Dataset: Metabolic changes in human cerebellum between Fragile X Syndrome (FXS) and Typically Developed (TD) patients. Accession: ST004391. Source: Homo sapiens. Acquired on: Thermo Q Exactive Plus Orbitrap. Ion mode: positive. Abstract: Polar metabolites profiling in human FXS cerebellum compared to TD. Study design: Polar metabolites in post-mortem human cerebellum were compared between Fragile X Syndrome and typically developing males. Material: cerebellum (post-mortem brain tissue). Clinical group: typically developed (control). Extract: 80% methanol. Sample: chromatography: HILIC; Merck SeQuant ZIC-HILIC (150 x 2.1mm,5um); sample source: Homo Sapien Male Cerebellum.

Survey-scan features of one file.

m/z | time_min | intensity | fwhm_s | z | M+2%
126.066 | 13.57 | 2.7e4 | 38 | - | -
420.331 | 13.57 | 2.6e4 | 16 | - | -
151.087 | 13.57 | 1.6e4 | 12 | - | -
201.976 | 13.59 | 3.4e4 | 174 | - | -
123.080 | 13.59 | 3.0e4 | 19 | - | -
160.116 | 13.59 | 2.9e4 | 23 | - | -
158.992 | 13.59 | 2.8e4 | 36 | - | -
211.169 | 13.62 | 3.0e4 | 77 | - | -
258.206 | 13.62 | 3.0e4 | 61 | - | -
120.066 | 13.62 | 2.9e4 | 46 | - | -
224.881 | 13.62 | 2.2e4 | 16 | - | -
237.185 | 13.62 | 2.1e4 | 15 | - | -
204.123 | 13.64 | 2.6e4 | 9 | - | -
122.007 | 13.64 | 2.5e4 | 13 | - | -
437.345 | 13.64 | 2.4e4 | 41 | - | -
182.190 | 13.64 | 2.3e4 | 9 | - | -
225.185 | 13.64 | 2.2e4 | 28 | - | -
342.300 | 13.64 | 2.1e4 | 9 | - | -
169.086 | 13.64 | 2.1e4 | 15 | - | -
150.991 | 13.67 | 2.4e4 | 25 | - | -
227.200 | 13.67 | 2.3e4 | 20 | - | -
155.047 | 13.69 | 3.0e4 | 33 | - | -
197.165 | 13.69 | 2.2e4 | 23 | - | -
133.076 | 13.72 | 3.1e5 | 131 | - | -
137.025 | 13.72 | 3.0e4 | 41 | - | -
147.065 | 13.72 | 2.8e4 | 13 | - | -
94.066 | 13.72 | 2.4e4 | 61 | - | -
666.469 | 13.72 | 2.0e4 | 7 | - | -
83.050 | 13.74 | 2.4e4 | 41 | - | -
169.122 | 13.74 | 2.2e4 | 13 | - | -
171.157 | 13.76 | 2.7e4 | 32 | - | -
136.076 | 13.76 | 2.6e4 | 19 | - | -
143.118 | 13.76 | 2.2e4 | 6 | - | -
126.103 | 13.76 | 2.1e4 | 15 | - | -
155.957 | 13.76 | 2.1e4 | 19 | - | -
88.079 | 13.79 | 3.8e4 | 16 | - | -
195.088 | 13.79 | 2.7e4 | 36 | - | -
166.123 | 13.81 | 3.1e4 | 195 | - | -
147.085 | 13.81 | 2.2e4 | 10 | - | -
258.939 | 13.84 | 3.5e4 | 147 | - | -
285.181 | 13.84 | 2.7e4 | 25 | - | -
90.055 | 13.84 | 2.6e4 | 46 | - | -
183.138 | 13.84 | 2.3e4 | 19 | - | -
182.118 | 13.86 | 2.7e4 | 26 | - | -
184.133 | 13.86 | 2.7e4 | 23 | - | -
98.060 | 13.86 | 2.6e4 | 32 | - | -
254.898 | 13.86 | 2.1e4 | 15 | - | -
144.065 | 13.88 | 3.0e4 | 16 | - | -
184.170 | 13.88 | 2.6e4 | 33 | - | -
272.222 | 13.88 | 2.5e4 | 58 | - | -
124.087 | 13.91 | 5.9e4 | 145 | - | -
96.064 | 13.91 | 3.1e4 | 22 | - | -
300.906 | 13.91 | 2.8e4 | 23 | - | -
164.092 | 13.91 | 2.6e4 | 13 | - | -
107.049 | 13.91 | 2.5e4 | 39 | - | -
120.066 | 13.91 | 2.5e4 | 10 | - | -
622.443 | 13.91 | 1.8e4 | 9 | - | -
137.025 | 13.93 | 2.5e4 | 41 | - | -
141.051 | 13.93 | 2.4e4 | 20 | - | -
353.207 | 13.93 | 2.3e4 | 13 | - | -
105.074 | 13.93 | 2.1e4 | 7 | - | -
244.227 | 13.93 | 2.0e4 | 26 | - | -
308.279 | 13.96 | 2.5e4 | 17 | - | -
239.106 | 13.98 | 3.8e4 | 60 | - | -
214.981 | 13.98 | 3.2e4 | 13 | - | -
139.087 | 13.98 | 2.8e4 | 83 | - | -
255.232 | 13.98 | 2.7e4 | 45 | - | -
132.089 | 13.98 | 2.7e4 | 22 | - | -
238.936 | 13.98 | 2.6e4 | 15 | - | -
834.735 | 13.98 | 2.5e4 | 12 | - | -
138.055 | 13.98 | 2.3e4 | 26 | - | -
420.331 | 13.98 | 2.3e4 | 54 | - | -
286.958 | 13.98 | 2.1e4 | 12 | - | -
251.200 | 13.98 | 2.1e4 | 10 | - | -
204.123 | 13.98 | 2.1e4 | 15 | - | -
196.126 | 14.01 | 2.2e4 | 30 | - | -
157.086 | 14.03 | 2.3e4 | 48 | - | -
196.876 | 14.03 | 2.2e4 | 17 | - | -
114.092 | 14.05 | 3.0e5 | 9 | - | -
124.087 | 14.05 | 4.8e4 | 9 | - | -
184.073 | 14.05 | 3.3e4 | 25 | - | -
147.065 | 14.05 | 2.5e4 | 20 | - | -
159.149 | 14.05 | 2.4e4 | 30 | - | -
230.139 | 14.08 | 2.4e4 | 23 | - | -
165.102 | 14.08 | 2.0e4 | 15 | - | -
336.310 | 14.10 | 2.5e4 | 9 | - | -
316.284 | 14.10 | 2.3e4 | 10 | - | -
144.065 | 14.10 | 2.3e4 | 20 | - | -
126.103 | 14.10 | 2.3e4 | 19 | - | -
88.073 | 14.13 | 4.6e4 | 28 | - | -
307.948 | 14.13 | 2.6e4 | 16 | - | -
236.868 | 14.13 | 2.3e4 | 48 | - | -
933.114 | 14.13 | 2.3e4 | 12 | - | -
160.108 | 14.15 | 2.5e4 | 49 | - | -
437.345 | 14.15 | 2.3e4 | 23 | - | -
119.090 | 14.15 | 2.2e4 | 13 | - | -
198.124 | 14.15 | 2.2e4 | 9 | - | -
107.049 | 14.15 | 2.1e4 | 15 | - | -
536.165 | 14.18 | 2.8e4 | 36 | - | -
131.082 | 14.18 | 2.5e4 | 38 | - | -
166.046 | 14.18 | 2.0e4 | 22 | - | -
114.092 | 14.20 | 3.0e5 | 7 | - | -
89.073 | 14.20 | 3.3e4 | 44 | - | -
238.936 | 14.20 | 2.6e4 | 60 | - | -
198.149 | 14.20 | 2.5e4 | 22 | - | -
83.050 | 14.20 | 2.5e4 | 15 | - | -
213.123 | 14.20 | 2.2e4 | 13 | - | -
169.086 | 14.20 | 1.9e4 | 13 | - | -
134.081 | 14.22 | 6.3e4 | 36 | - | -
182.190 | 14.22 | 3.1e4 | 39 | - | -
212.081 | 14.22 | 2.7e4 | 45 | - | -
226.180 | 14.22 | 2.7e4 | 29 | - | -
300.905 | 14.22 | 2.5e4 | 36 | - | -
151.112 | 14.22 | 2.2e4 | 9 | - | -
285.200 | 14.25 | 3.3e4 | 45 | - | -
223.169 | 14.25 | 2.6e4 | 12 | - | -
158.992 | 14.25 | 2.4e4 | 20 | - | -
211.133 | 14.25 | 2.1e4 | 20 | - | -
112.018 | 14.27 | 3.6e4 | 17 | - | -
136.076 | 14.27 | 2.4e4 | 26 | - | -
184.073 | 14.27 | 2.4e4 | 25 | - | -
365.105 | 14.27 | 2.1e4 | 23 | - | -
235.080 | 14.27 | 1.9e4 | 10 | - | -
128.954 | 14.30 | 2.1e5 | 100 | - | -
126.078 | 14.30 | 2.9e4 | 35 | - | -
370.201 | 14.30 | 2.1e4 | 17 | - | -
174.112 | 14.32 | 3.2e4 | 83 | - | -
184.133 | 14.32 | 3.0e4 | 58 | - | -
253.180 | 14.32 | 2.8e4 | 41 | - | -
94.066 | 14.32 | 2.4e4 | 39 | - | -
123.080 | 14.32 | 2.3e4 | 12 | - | -
201.992 | 14.32 | 2.1e4 | 19 | - | -
159.157 | 14.32 | 1.8e4 | 12 | - | -
208.133 | 14.34 | 3.5e4 | 144 | - | -
190.050 | 14.34 | 2.6e4 | 25 | - | -
156.918 | 14.34 | 2.4e4 | 19 | - | -
96.064 | 14.34 | 2.2e4 | 33 | - | -
197.154 | 14.37 | 3.1e4 | 142 | - | -
173.165 | 14.37 | 3.0e4 | 35 | - | -
158.922 | 14.39 | 3.2e4 | 113 | - | -
180.903 | 14.39 | 2.9e4 | 48 | - | -
84.045 | 14.39 | 2.8e4 | 26 | - | -
192.138 | 14.39 | 2.8e4 | 97 | - | -
399.250 | 14.39 | 2.3e4 | 13 | - | -
144.065 | 14.39 | 2.2e4 | 13 | - | -
204.123 | 14.39 | 2.2e4 | 15 | - | -
140.996 | 14.42 | 2.6e4 | 25 | - | -
302.196 | 14.42 | 2.5e4 | 20 | - | -
272.222 | 14.42 | 2.3e4 | 31 | - | -
246.170 | 14.42 | 2.0e4 | 10 | - | -
286.958 | 14.42 | 2.0e4 | 26 | - | -
126.066 | 14.44 | 2.8e4 | 31 | - | -
666.468 | 14.44 | 2.8e4 | 19 | - | -
197.117 | 14.44 | 2.2e4 | 15 | - | -
222.149 | 14.44 | 2.1e4 | 28 | - | -
796.540 | 14.44 | 2.1e4 | 9 | - | -
123.080 | 14.44 | 1.9e4 | 9 | - | -
82.014 | 14.47 | 3.1e4 | 100 | - | -
171.142 | 14.47 | 2.8e4 | 51 | - | -
169.122 | 14.47 | 2.8e4 | 61 | - | -
622.442 | 14.47 | 2.5e4 | 48 | - | -
336.311 | 14.47 | 2.0e4 | 28 | - | -
342.139 | 14.47 | 1.9e4 | 7 | - | -
197.165 | 14.47 | 1.7e4 | 10 | - | -
136.022 | 14.49 | 2.5e5 | 28 | - | -
124.041 | 14.49 | 4.9e4 | 45 | - | -
151.087 | 14.49 | 2.3e4 | 31 | - | -
82.066 | 14.49 | 2.2e4 | 10 | - | -
150.991 | 14.49 | 2.2e4 | 42 | - | -
182.009 | 14.51 | 2.9e4 | 46 | - | -
686.200 | 14.51 | 2.0e4 | 19 | - | -
154.913 | 14.54 | 2.8e4 | 139 | - | -
171.157 | 14.56 | 2.8e4 | 13 | - | -
213.185 | 14.56 | 2.1e4 | 12 | - | -
174.112 | 14.59 | 3.3e4 | 41 | - | -
230.139 | 14.59 | 2.9e4 | 26 | - | -
194.154 | 14.59 | 2.6e4 | 55 | - | -
166.046 | 14.59 | 2.3e4 | 12 | - | -
126.103 | 14.59 | 2.2e4 | 15 | - | -
198.185 | 14.59 | 2.2e4 | 26 | - | -
251.200 | 14.59 | 2.2e4 | 33 | - | -
182.118 | 14.61 | 3.3e4 | 65 | - | -
253.216 | 14.61 | 2.3e4 | 29 | - | -
248.931 | 14.64 | 4.7e4 | 183 | - | -
241.216 | 14.64 | 2.8e4 | 152 | - | -
83.050 | 14.64 | 2.7e4 | 84 | - | -
290.269 | 14.64 | 2.6e4 | 33 | - | -
134.081 | 14.66 | 6.9e4 | 9 | - | -
107.049 | 14.66 | 3.2e4 | 20 | - | -
122.077 | 14.66 | 2.6e4 | 19 | - | -
127.075 | 14.66 | 2.3e4 | 6 | - | -
753.518 | 14.66 | 2.2e4 | 26 | - | -
256.175 | 14.68 | 2.9e4 | 94 | - | -
183.138 | 14.68 | 2.3e4 | 15 | - | -
140.082 | 14.71 | 3.1e4 | 115 | - | -
254.898 | 14.71 | 1.9e4 | 13 | - | -
112.018 | 14.73 | 4.0e4 | 33 | - | -
180.904 | 14.73 | 3.3e4 | 9 | - | -
139.087 | 14.73 | 2.9e4 | 17 | - | -
169.086 | 14.73 | 2.8e4 | 10 | - | -
138.055 | 14.73 | 2.6e4 | 20 | - | -
229.235 | 14.73 | 2.5e4 | 49 | - | -
256.263 | 14.73 | 2.5e4 | 12 | - | -
105.074 | 14.73 | 2.1e4 | 17 | - | -
214.981 | 14.76 | 2.7e4 | 26 | - | -
82.014 | 14.76 | 2.5e4 | 7 | - | -
308.279 | 14.76 | 2.5e4 | 44 | - | -
140.996 | 14.78 | 2.2e4 | 15 | - | -
184.170 | 14.80 | 3.0e4 | 41 | - | -
227.200 | 14.80 | 2.7e4 | 65 | - | -
308.007 | 14.80 | 2.6e4 | 42 | - | -
147.065 | 14.80 | 2.5e4 | 39 | - | -
107.086 | 14.80 | 2.2e4 | 10 | - | -
300.217 | 14.80 | 2.1e4 | 20 | - | -
226.994 | 14.83 | 3.6e4 | 103 | - | -
136.912 | 14.83 | 3.1e4 | 103 | - | -
155.920 | 14.83 | 2.8e4 | 57 | - | -
125.096 | 14.83 | 2.7e4 | 12 | - | -
187.097 | 14.83 | 2.7e4 | 84 | - | -
196.876 | 14.83 | 2.6e4 | 32 | - | -
284.961 | 14.83 | 2.5e4 | 49 | - | -
188.107 | 14.83 | 2.3e4 | 12 | - | -
201.112 | 14.83 | 2.3e4 | 35 | - | -
211.133 | 14.83 | 2.3e4 | 12 | - | -
307.948 | 14.83 | 2.2e4 | 12 | - | -
141.051 | 14.83 | 2.2e4 | 13 | - | -
437.345 | 14.85 | 3.2e4 | 20 | - | -
325.143 | 14.85 | 2.7e4 | 32 | - | -
203.007 | 14.85 | 2.5e4 | 44 | - | -
390.348 | 14.85 | 2.1e4 | 13 | - | -
170.154 | 14.85 | 2.1e4 | 10 | - | -
151.112 | 14.85 | 2.0e4 | 29 | - | -
336.310 | 14.88 | 2.3e4 | 6 | - | -
184.985 | 14.88 | 1.8e4 | 15 | - | -
256.916 | 14.90 | 4.4e4 | 195 | - | -
227.164 | 14.90 | 3.1e4 | 137 | - | -
158.165 | 14.93 | 6.3e4 | 55 | - | -
760.219 | 14.93 | 4.1e4 | 77 | - | -
195.088 | 14.93 | 2.9e4 | 60 | - | -
182.190 | 14.93 | 2.5e4 | 30 | - | -
300.253 | 14.93 | 2.5e4 | 10 | - | -
164.092 | 14.93 | 2.4e4 | 44 | - | -
272.222 | 14.93 | 2.4e4 | 48 | - | -
157.086 | 14.93 | 2.2e4 | 15 | - | -
214.144 | 14.93 | 2.1e4 | 13 | - | -
237.185 | 14.93 | 1.6e4 | 12 | - | -
183.186 | 14.95 | 3.2e4 | 12 | - | -
256.263 | 14.95 | 2.5e4 | 10 | - | -
235.080 | 14.97 | 2.4e4 | 33 | - | -
185.128 | 14.97 | 2.3e4 | 25 | - | -
420.332 | 14.97 | 2.2e4 | 6 | - | -
212.081 | 15.00 | 3.0e4 | 49 | - | -
253.180 | 15.00 | 2.6e4 | 25 | - | -
102.055 | 15.00 | 2.4e4 | 51 | - | -
127.075 | 15.00 | 2.3e4 | 17 | - | -
137.025 | 15.02 | 2.7e4 | 76 | - | -
158.992 | 15.02 | 2.7e4 | 65 | - | -
247.897 | 15.02 | 1.6e4 | 13 | - | -
251.200 | 15.05 | 2.4e4 | 26 | - | -
365.105 | 15.05 | 2.3e4 | 23 | - | -
88.079 | 15.07 | 4.3e4 | 23 | - | -
119.090 | 15.07 | 3.0e4 | 91 | - | -
126.066 | 15.07 | 2.7e4 | 20 | - | -
159.157 | 15.07 | 2.6e4 | 10 | - | -
128.082 | 15.07 | 2.5e4 | 12 | - | -
136.076 | 15.10 | 2.8e4 | 45 | - | -
226.180 | 15.10 | 2.6e4 | 22 | - | -
143.011 | 15.10 | 2.5e4 | 15 | - | -
140.996 | 15.10 | 2.0e4 | 19 | - | -
160.108 | 15.10 | 1.9e4 | 7 | - | -
124.087 | 15.12 | 5.8e4 | 93 | - | -
237.944 | 15.12 | 2.3e4 | 10 | - | -
84.045 | 15.12 | 2.0e4 | 22 | - | -
258.243 | 15.12 | 1.9e4 | 13 | - | -
180.903 | 15.14 | 2.7e4 | 17 | - | -
190.050 | 15.14 | 2.7e4 | 44 | - | -
196.876 | 15.14 | 2.2e4 | 10 | - | -
124.041 | 15.17 | 3.8e4 | 20 | - | -
307.948 | 15.17 | 2.6e4 | 26 | - | -
244.227 | 15.17 | 2.5e4 | 35 | - | -
300.906 | 15.17 | 2.5e4 | 15 | - | -
183.138 | 15.17 | 2.4e4 | 12 | - | -
201.160 | 15.17 | 2.0e4 | 15 | - | -
189.122 | 15.19 | 3.2e4 | 182 | - | -
370.201 | 15.19 | 2.2e4 | 20 | - | -
143.118 | 15.22 | 2.9e4 | 78 | - | -
212.082 | 15.22 | 2.9e4 | 10 | - | -
196.126 | 15.22 | 2.9e4 | 38 | - | -
134.081 | 15.24 | 6.6e4 | 32 | - | -
131.082 | 15.24 | 2.3e4 | 55 | - | -
147.065 | 15.24 | 2.3e4 | 10 | - | -
125.096 | 15.24 | 2.0e4 | 12 | - | -
83.061 | 15.26 | 2.9e5 | 94 | - | -
124.041 | 15.26 | 4.1e4 | 23 | - | -
272.258 | 15.26 | 2.1e4 | 17 | - | -
325.143 | 15.26 | 1.8e4 | 10 | - | -
114.092 | 15.29 | 3.3e5 | 89 | - | -
182.190 | 15.29 | 2.9e4 | 13 | - | -
171.142 | 15.31 | 3.2e4 | 23 | - | -
356.279 | 15.31 | 2.3e4 | 10 | - | -
230.139 | 15.31 | 2.3e4 | 28 | - | -
445.335 | 15.31 | 2.3e4 | 10 | - | -
201.112 | 15.31 | 2.0e4 | 32 | - | -
155.047 | 15.34 | 2.8e4 | 61 | - | -
122.077 | 15.34 | 2.4e4 | 33 | - | -
336.311 | 15.34 | 2.3e4 | 41 | - | -
183.186 | 15.36 | 2.7e4 | 9 | - | -
157.086 | 15.36 | 2.3e4 | 19 | - | -
151.087 | 15.36 | 2.1e4 | 23 | - | -
137.071 | 15.36 | 2.1e4 | 25 | - | -
126.055 | 15.36 | 2.1e4 | 17 | - | -
132.077 | 15.39 | 1.1e5 | 7 | - | -
489.361 | 15.39 | 5.8e4 | 46 | - | -
174.112 | 15.39 | 3.3e4 | 39 | - | -
138.055 | 15.39 | 2.7e4 | 23 | - | -
224.881 | 15.39 | 2.4e4 | 13 | - | -
753.517 | 15.39 | 2.3e4 | 13 | - | -
155.920 | 15.39 | 2.2e4 | 19 | - | -
309.041 | 15.39 | 1.9e4 | 10 | - | -
353.207 | 15.41 | 3.6e4 | 128 | - | -
184.170 | 15.41 | 2.8e4 | 20 | - | -
155.957 | 15.41 | 2.5e4 | 19 | - | -
102.055 | 15.41 | 2.4e4 | 13 | - | -
611.184 | 15.41 | 2.2e4 | 29 | - | -
184.133 | 15.43 | 2.3e4 | 22 | - | -
123.080 | 15.46 | 3.0e4 | 55 | - | -
159.149 | 15.46 | 3.0e4 | 45 | - | -
290.269 | 15.46 | 2.5e4 | 35 | - | -
286.958 | 15.46 | 2.5e4 | 44 | - | -
218.139 | 15.46 | 2.1e4 | 16 | - | -
228.159 | 15.46 | 2.0e4 | 10 | - | -
300.217 | 15.46 | 1.8e4 | 7 | - | -
227.200 | 15.48 | 3.4e4 | 23 | - | -
187.097 | 15.48 | 2.7e4 | 57 | - | -
194.154 | 15.48 | 2.3e4 | 16 | - | -
125.082 | 15.48 | 2.2e4 | 16 | - | -
144.064 | 15.48 | 2.1e4 | 33 | - | -
150.991 | 15.48 | 2.0e4 | 15 | - | -
133.076 | 15.51 | 3.4e5 | 93 | - | -
256.175 | 15.51 | 2.4e4 | 55 | - | -
399.250 | 15.51 | 1.7e4 | 20 | - | -
214.971 | 15.53 | 3.6e4 | 73 | - | -
90.055 | 15.53 | 2.5e4 | 17 | - | -
112.018 | 15.53 | 2.5e4 | 23 | - | -
190.050 | 15.53 | 2.0e4 | 16 | - | -
201.123 | 15.53 | 1.8e4 | 12 | - | -
164.092 | 15.56 | 2.9e4 | 41 | - | -
96.064 | 15.56 | 2.5e4 | 10 | - | -
308.279 | 15.56 | 2.4e4 | 19 | - | -
165.091 | 15.56 | 2.2e4 | 22 | - | -
226.180 | 15.56 | 1.9e4 | 13 | - | -
258.170 | 15.58 | 2.7e4 | 90 | - | -
285.181 | 15.58 | 2.6e4 | 57 | - | -
225.185 | 15.58 | 2.3e4 | 25 | - | -
256.263 | 15.58 | 2.0e4 | 9 | - | -
126.103 | 15.60 | 2.5e4 | 13 | - | -
325.143 | 15.60 | 2.1e4 | 13 | - | -
104.082 | 15.60 | 2.0e4 | 15 | - | -
223.169 | 15.60 | 1.8e4 | 15 | - | -
235.080 | 15.63 | 3.0e4 | 9 | - | -
237.944 | 15.63 | 2.6e4 | 13 | - | -
147.065 | 15.63 | 2.4e4 | 17 | - | -
370.201 | 15.63 | 2.2e4 | 13 | - | -
198.185 | 15.63 | 2.1e4 | 15 | - | -
258.939 | 15.65 | 2.4e4 | 7 | - | -
197.017 | 15.65 | 2.4e4 | 22 | - | -
184.986 | 15.65 | 1.8e4 | 16 | - | -
134.081 | 15.68 | 7.4e4 | 17 | - | -
147.055 | 15.68 | 2.8e4 | 167 | - | -
183.186 | 15.68 | 2.5e4 | 26 | - | -
198.124 | 15.68 | 2.0e4 | 16 | - | -
198.962 | 15.68 | 1.9e4 | 23 | - | -
126.055 | 15.68 | 1.7e4 | 15 | - | -
88.079 | 15.70 | 4.4e4 | 26 | - | -
253.216 | 15.70 | 2.5e4 | 16 | - | -
184.133 | 15.70 | 2.5e4 | 10 | - | -
269.247 | 15.70 | 2.2e4 | 10 | - | -
214.981 | 15.70 | 1.9e4 | 7 | - | -
198.149 | 15.72 | 3.2e4 | 23 | - | -
141.066 | 15.72 | 2.8e4 | 13 | - | -
123.040 | 15.75 | 2.8e5 | 26 | 1 | -
288.196 | 15.75 | 2.1e4 | 7 | - | -
201.992 | 15.75 | 1.8e4 | 12 | - | -
89.073 | 15.77 | 2.9e4 | 74 | - | -
223.096 | 15.77 | 2.3e4 | 23 | - | -
252.144 | 15.77 | 2.2e4 | 22 | - | -
84.045 | 15.77 | 1.9e4 | 15 | - | -
174.149 | 15.80 | 3.0e4 | 32 | - | -
157.086 | 15.80 | 2.9e4 | 33 | - | -
221.928 | 15.80 | 2.5e4 | 16 | - | -
316.284 | 15.80 | 2.4e4 | 29 | - | -
622.442 | 15.82 | 2.5e4 | 12 | - | -
666.469 | 15.82 | 2.5e4 | 16 | - | -
133.975 | 15.82 | 2.2e4 | 17 | - | -
122.077 | 15.85 | 2.3e4 | 7 | - | -
300.253 | 15.85 | 2.3e4 | 26 | - | -
182.190 | 15.87 | 2.6e4 | 7 | - | -
190.050 | 15.87 | 2.4e4 | 41 | - | -
159.157 | 15.87 | 2.4e4 | 23 | - | -
215.128 | 15.87 | 2.2e4 | 10 | - | -
